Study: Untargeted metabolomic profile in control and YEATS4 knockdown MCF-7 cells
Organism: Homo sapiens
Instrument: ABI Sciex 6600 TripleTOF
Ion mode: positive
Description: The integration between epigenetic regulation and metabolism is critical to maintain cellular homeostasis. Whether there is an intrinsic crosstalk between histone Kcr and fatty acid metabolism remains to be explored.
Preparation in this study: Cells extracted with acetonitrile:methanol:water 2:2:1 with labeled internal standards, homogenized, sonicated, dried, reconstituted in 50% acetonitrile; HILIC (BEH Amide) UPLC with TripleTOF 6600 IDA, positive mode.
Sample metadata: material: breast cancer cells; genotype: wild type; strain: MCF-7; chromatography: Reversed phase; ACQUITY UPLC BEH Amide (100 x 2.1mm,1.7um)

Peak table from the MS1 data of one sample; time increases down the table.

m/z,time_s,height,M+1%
890.699,124,2.9e3,50
608.409,124,1.4e3,48
820.619,124,7.1e3,58
818.604,124,5.7e3,54
822.634,124,5.5e3,56
304.312,124,2.7e3,-
846.578,124,2.0e3,-
796.617,125,1.2e4,45
828.587,125,9.9e3,58
826.572,125,4.0e3,44
848.650,125,3.6e3,53
842.604,125,2.6e3,55
840.596,125,1.6e3,-
139.102,125,1.5e3,-
452.238,126,2.1e3,-
802.570,126,1.1e4,55
750.594,126,5.9e3,42
814.665,126,4.1e3,54
799.637,126,2.2e3,-
314.354,126,1.7e3,23
272.142,126,1.4e3,-
244.199,127,9.9e3,-
282.129,127,1.6e3,-
318.312,128,5.4e3,-
676.483,128,3.5e3,-
625.544,128,3.0e3,32
623.527,128,2.3e3,53
796.563,128,6.5e3,-
756.275,128,2.8e3,-
398.778,128,2.2e3,-
160.080,129,4.0e3,-
765.066,129,1.6e3,-
764.066,129,1.4e3,-
177.107,129,2.1e3,-
597.512,129,1.9e3,52
385.773,129,1.8e3,-
599.525,129,1.5e3,53
771.547,130,3.9e3,-
728.321,130,3.8e3,46
752.062,130,2.9e3,-
